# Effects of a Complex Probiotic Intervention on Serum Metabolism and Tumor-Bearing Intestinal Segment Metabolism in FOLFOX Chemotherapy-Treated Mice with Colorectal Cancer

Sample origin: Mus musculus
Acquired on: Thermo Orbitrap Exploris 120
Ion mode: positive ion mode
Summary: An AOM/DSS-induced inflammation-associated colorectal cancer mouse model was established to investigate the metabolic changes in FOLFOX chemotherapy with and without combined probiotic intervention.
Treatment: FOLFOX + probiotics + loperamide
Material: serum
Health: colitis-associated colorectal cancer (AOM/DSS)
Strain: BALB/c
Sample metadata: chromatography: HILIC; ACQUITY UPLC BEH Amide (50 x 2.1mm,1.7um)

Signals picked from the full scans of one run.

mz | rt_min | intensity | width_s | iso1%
74.100 | 0.21 | 7.6e4 | 3 | -
527.257 | 0.23 | 6.6e5 | 2 | -
134.060 | 0.25 | 1.8e6 | 2 | -
1012.773 | 0.26 | 3.1e6 | 2 | -
966.754 | 0.26 | 2.8e6 | 3 | 68
986.758 | 0.26 | 2.7e6 | 3 | -
700.623 | 0.26 | 2.3e6 | 3 | -
730.541 | 0.26 | 2.2e6 | 2 | -
870.755 | 0.26 | 1.9e6 | 3 | 58
614.485 | 0.26 | 6.0e5 | 3 | -
988.772 | 0.27 | 3.1e6 | 3 | -
874.783 | 0.27 | 2.6e6 | 3 | 44
367.336 | 0.27 | 2.4e6 | 2 | 30
647.459 | 0.27 | 2.4e6 | 2 | -
814.668 | 0.27 | 2.0e6 | 3 | -
1015.793 | 0.27 | 1.3e6 | 3 | -
604.461 | 0.27 | 1.2e6 | 3 | -
580.535 | 0.27 | 1.0e6 | 3 | -
618.477 | 0.27 | 9.5e5 | 3 | -
586.520 | 0.28 | 3.0e6 | 3 | -
395.364 | 0.28 | 2.3e6 | 3 | -
308.295 | 0.28 | 1.8e6 | 3 | -
99.092 | 0.28 | 5.5e5 | 7 | -
860.612 | 0.30 | 2.3e6 | 3 | -
846.638 | 0.30 | 1.4e6 | 3 | -
848.658 | 0.31 | 3.0e6 | 3 | 44
764.523 | 0.31 | 2.6e6 | 5 | 35
824.657 | 0.31 | 2.5e6 | 3 | 55
724.527 | 0.31 | 2.0e6 | 4 | -
760.509 | 0.31 | 1.7e6 | 2 | -
745.558 | 0.31 | 1.5e6 | 3 | -
87.398 | 0.31 | 1.5e6 | 3 | -
766.532 | 0.31 | 1.0e6 | 3 | -
823.640 | 0.31 | 9.8e5 | 2 | -
740.521 | 0.31 | 9.3e5 | 2 | -
823.599 | 0.31 | 8.8e5 | 2 | -
728.560 | 0.31 | 8.5e5 | 4 | -
876.683 | 0.31 | 7.1e5 | 3 | -
748.579 | 0.31 | 6.2e5 | 3 | -
816.642 | 0.33 | 2.9e6 | 3 | 38
802.626 | 0.33 | 2.5e6 | 3 | -
87.624 | 0.33 | 2.3e6 | 3 | -
768.552 | 0.33 | 2.3e6 | 4 | 54
800.656 | 0.33 | 2.1e6 | 3 | 61
750.540 | 0.33 | 2.0e6 | 3 | -
774.637 | 0.33 | 1.7e6 | 3 | 56
826.669 | 0.33 | 1.5e6 | 3 | -
87.736 | 0.33 | 1.4e6 | 3 | -
852.682 | 0.33 | 1.0e6 | 3 | -
720.589 | 0.33 | 8.6e5 | 3 | -
783.641 | 0.34 | 2.5e6 | 3 | 42
754.572 | 0.34 | 2.5e6 | 3 | 25
780.590 | 0.34 | 2.4e6 | 3 | 42
803.601 | 0.34 | 2.3e6 | 3 | 67
833.652 | 0.34 | 2.1e6 | 3 | -
251.185 | 0.34 | 2.1e6 | 5 | -
802.668 | 0.34 | 1.8e6 | 3 | -
727.576 | 0.34 | 1.6e6 | 3 | -
826.565 | 0.34 | 1.6e6 | 5 | 43
755.610 | 0.34 | 1.5e6 | 3 | -
89.738 | 0.34 | 1.3e6 | 3 | -
828.684 | 0.34 | 1.2e6 | 3 | 62
799.543 | 0.34 | 1.2e6 | 5 | -
831.636 | 0.34 | 9.3e5 | 3 | -
829.617 | 0.34 | 7.6e5 | 3 | -
89.849 | 0.34 | 7.5e5 | 3 | -
836.668 | 0.34 | 6.9e5 | 3 | -
850.569 | 0.34 | 6.6e5 | 3 | -
90.186 | 0.34 | 6.2e5 | 3 | -
743.541 | 0.34 | 4.1e5 | 3 | -
743.609 | 0.34 | 4.0e5 | 3 | -
81.290 | 0.34 | 3.9e5 | 3 | -
140.002 | 0.34 | 3.6e5 | 3 | -
90.521 | 0.34 | 3.5e5 | 3 | -
689.559 | 0.35 | 1.8e6 | 3 | 53
799.670 | 0.35 | 1.5e6 | 3 | -
725.559 | 0.35 | 1.4e6 | 3 | -
78.287 | 0.35 | 1.4e6 | 3 | -
741.530 | 0.35 | 1.3e6 | 4 | -
781.624 | 0.35 | 8.5e5 | 3 | -
717.591 | 0.35 | 8.3e5 | 3 | -
90.410 | 0.35 | 6.5e5 | 3 | -
529.530 | 0.35 | 5.6e5 | 3 | -
845.591 | 0.35 | 5.0e5 | 3 | -
675.544 | 0.35 | 4.3e5 | 2 | -
259.151 | 0.36 | 1.0e6 | 4 | -
435.395 | 0.36 | 8.0e5 | 3 | -
437.374 | 0.37 | 1.6e6 | 4 | 38
295.211 | 0.37 | 1.5e6 | 4 | -
429.373 | 0.37 | 9.4e5 | 12 | 43
193.143 | 0.37 | 8.6e5 | 5 | -
216.196 | 0.37 | 7.5e5 | 3 | -
109.101 | 0.37 | 4.1e5 | 4 | -
423.358 | 0.37 | 4.0e5 | 3 | -
446.399 | 0.37 | 3.9e5 | 7 | -
409.342 | 0.37 | 2.9e5 | 3 | -
704.212 | 0.37 | 2.5e5 | 4 | -
184.060 | 0.38 | 3.2e6 | 3 | -
346.168 | 0.38 | 1.5e6 | 3 | -
316.144 | 0.38 | 1.2e6 | 3 | -
